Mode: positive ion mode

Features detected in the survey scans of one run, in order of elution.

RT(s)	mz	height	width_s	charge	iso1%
173	659.834	2.2e3	2	2	84
173	497.727	2.1e3	2	2	67
173	734.703	2.1e3	2	3	113
174	416.248	5.9e3	2	2	47
174	694.345	3.4e3	3	2	68
174	577.552	2.7e3	3	-	-
174	668.347	2.1e3	3	2	59
174	503.888	4.3e3	3	-	-
174	681.382	3.5e3	2	2	84
174	503.688	3.0e3	3	-	-
174	618.571	2.8e3	2	-	-
174	629.606	2.7e3	3	2	40
174	618.319	2.4e3	3	-	-
174	525.288	6.9e3	2	-	-
174	598.288	5.8e3	3	3	57
174	462.743	5.7e3	2	2	63
174	717.743	4.6e3	3	-	-
174	717.942	4.5e3	3	-	-
174	445.006	4.1e3	3	2	62
174	504.089	3.3e3	3	-	-
174	717.543	3.1e3	4	-	-
174	581.314	2.9e3	2	-	-
174	547.317	2.6e3	2	-	-
174	482.269	2.1e3	3	2	61
175	445.257	4.9e3	2	-	-
175	434.232	3.8e3	2	2	42
175	598.122	3.1e3	4	3	145
175	718.148	3.0e3	3	-	-
175	718.349	2.4e3	3	-	-
175	625.305	2.3e3	5	3	177
175	423.258	5.7e3	2	2	43
175	224.072	2.2e3	2	-	-
175	513.248	2.2e3	3	-	-
175	577.297	5.9e3	2	-	-
175	494.275	5.8e3	2	2	58
175	329.853	4.4e3	2	3	47
175	750.354	3.6e3	3	-	-
175	572.820	3.2e3	2	-	-
175	308.126	2.7e3	2	-	-
175	236.995	2.6e3	3	-	-
175	220.026	2.3e3	3	-	-
176	750.754	3.2e3	3	-	-
176	625.466	3.1e3	3	3	106
176	750.556	3.1e3	3	-	-
176	393.211	2.7e3	1	-	-
176	480.495	2.5e3	3	2	60
176	256.954	2.4e3	5	-	-
176	258.133	2.1e3	4	-	-
176	627.676	9.8e3	3	3	106
176	471.759	4.5e3	3	-	-
176	483.764	4.1e3	2	-	-
176	805.775	3.7e3	3	-	-
176	304.210	2.6e3	2	-	-
176	806.179	2.5e3	2	-	-
176	905.959	2.3e3	2	2	87
176	640.322	2.1e3	2	3	83
176	604.313	1.2e4	2	3	91
176	697.994	5.8e3	3	3	159
176	671.651	3.8e3	3	3	109
176	805.976	3.6e3	3	-	-
176	389.196	3.3e3	3	3	69
176	282.903	3.1e3	6	-	-
176	806.169	2.8e3	3	-	-
176	583.292	2.7e3	2	2	83
176	575.308	2.6e3	5	-	-
176	705.391	2.3e3	2	2	93
176	471.904	2.3e3	2	3	69
176	465.273	2.2e3	3	-	-
177	419.718	9.2e3	2	2	44
177	698.158	8.4e3	3	3	95
177	528.787	7.4e3	2	2	60
177	837.588	6.8e3	4	1	17
177	671.815	3.9e3	3	2	51
177	837.389	3.8e3	4	1	70
177	475.225	3.6e3	2	-	-
177	443.873	3.5e3	2	3	66
177	474.975	3.1e3	2	2	71
177	632.961	3.0e3	2	3	120
177	536.778	2.5e3	3	2	48
177	438.693	2.4e3	2	2	50
177	672.149	2.3e3	4	-	-
177	514.802	1.1e4	2	2	64
177	837.786	6.7e3	5	-	-
177	837.987	6.0e3	3	-	-
177	441.271	5.2e3	2	-	-
177	621.834	5.2e3	2	-	-
177	598.709	4.2e3	3	-	-
177	598.567	3.5e3	3	-	-
177	271.913	2.5e3	4	-	-
177	845.380	2.3e3	3	-	-
177	412.880	7.9e3	3	3	60
177	618.821	6.5e3	2	2	62
177	648.332	6.0e3	2	3	95
177	661.318	3.7e3	2	1	25
177	838.190	3.6e3	3	-	-
177	598.855	3.1e3	3	-	-
177	579.916	2.7e3	3	3	111
177	554.064	2.6e3	2	-	-
177	629.818	2.6e3	3	2	78
177	598.995	2.2e3	4	-	-
177	371.664	2.2e3	2	-	-
178	571.330	7.7e3	2	2	63
178	522.739	2.5e3	2	-	-
178	741.061	2.4e3	1	-	-
178	298.039	2.5e3	5	-	-
178	370.168	2.3e3	2	-	-
178	256.951	2.2e3	4	-	-
178	384.208	9.5e3	2	3	54
178	441.509	3.8e3	2	2	52
178	803.320	3.6e3	2	2	69
178	588.343	2.9e3	2	3	85
178	606.844	8.4e3	3	2	72
178	575.809	8.3e3	2	2	71
178	609.117	5.9e3	2	-	-
178	500.284	4.3e3	2	2	53
178	608.915	3.4e3	2	-	-
178	576.804	2.2e3	2	-	-
179	564.358	8.0e3	2	1	24
179	761.143	6.7e3	3	2	58
179	761.396	5.8e3	2	1	29
179	609.317	5.2e3	3	-	-
179	760.890	3.7e3	2	-	-
179	569.310	3.4e3	2	-	-
179	574.805	3.3e3	2	-	-
179	609.519	3.3e3	3	-	-
179	276.126	5.7e3	2	-	-
179	780.362	2.9e3	2	2	62
179	780.118	2.2e3	2	2	116
179	628.333	6.8e3	2	-	-
179	628.082	4.5e3	2	2	95
179	837.101	3.0e3	2	3	123
179	637.821	2.4e3	2	-	-
180	459.479	1.3e4	3	-	-
180	441.295	9.3e3	2	2	46
180	257.975	7.0e3	13	-	-
180	652.687	6.9e3	3	3	115
180	611.968	6.6e3	3	3	104
180	459.981	3.0e3	2	-	-
180	456.226	2.9e3	3	2	39
180	543.348	2.8e3	2	-	-
180	304.485	2.7e3	3	3	49
180	628.833	2.5e3	2	-	-
180	455.728	2.8e3	2	-	-
180	572.272	2.5e3	2	1	38
180	680.361	3.6e3	2	2	72
180	381.849	2.5e3	2	-	-
180	236.999	2.2e3	4	-	-
181	652.238	3.4e3	2	-	-
181	280.099	6.6e3	2	-	-
181	809.431	1.2e4	2	2	77
181	556.324	7.5e3	2	2	62
181	661.777	6.9e3	3	2	66
181	552.608	5.7e3	2	3	99
181	507.772	4.5e3	3	2	83
181	672.758	4.1e3	2	2	59
181	167.549	2.9e3	162	-	-
181	466.818	2.7e3	2	3	59
181	783.357	2.6e3	2	-	-
181	699.719	2.6e3	2	2	70
181	236.070	2.4e3	5	-	-
181	508.929	2.2e3	2	-	-
181	691.736	2.1e3	2	-	-
182	496.280	7.6e3	3	3	79
182	508.027	4.2e3	2	-	-
182	955.387	3.7e3	2	-	-
182	821.426	3.6e3	2	2	73
182	563.285	3.5e3	3	2	62
182	563.536	3.4e3	2	-	-
182	617.591	3.3e3	2	-	-
182	743.911	2.9e3	2	2	91
182	649.916	2.8e3	3	3	75
182	617.337	2.7e3	2	2	74
182	266.210	2.7e3	3	-	-
182	562.289	2.1e3	3	-	-
182	472.769	9.0e3	3	2	55
182	783.852	7.3e3	3	2	82
182	652.025	6.0e3	3	3	116
182	608.385	5.5e3	2	1	25
182	543.800	4.1e3	3	2	63
182	256.954	2.4e3	9	-	-
182	594.821	4.4e3	2	2	59
182	535.552	3.0e3	2	-	-
182	498.225	3.0e3	2	3	87
183	501.941	3.4e3	2	3	76
183	760.884	3.2e3	3	2	89
183	526.764	2.5e3	3	-	-
183	526.511	2.5e3	3	2	83
183	282.907	3.3e3	4	-	-
183	536.243	3.2e3	2	2	52
183	565.268	2.4e3	5	2	94
183	701.675	2.1e3	3	3	111
183	646.842	6.9e3	3	2	68
183	118.122	4.9e3	7	-	-
183	702.018	2.6e3	4	-	-
184	457.260	4.4e3	2	-	-
184	457.007	4.3e3	2	2	55
184	520.269	2.8e3	2	3	92
184	478.291	2.7e3	3	2	57
184	549.527	3.4e3	3	-	-
184	747.394	2.8e3	3	1	41
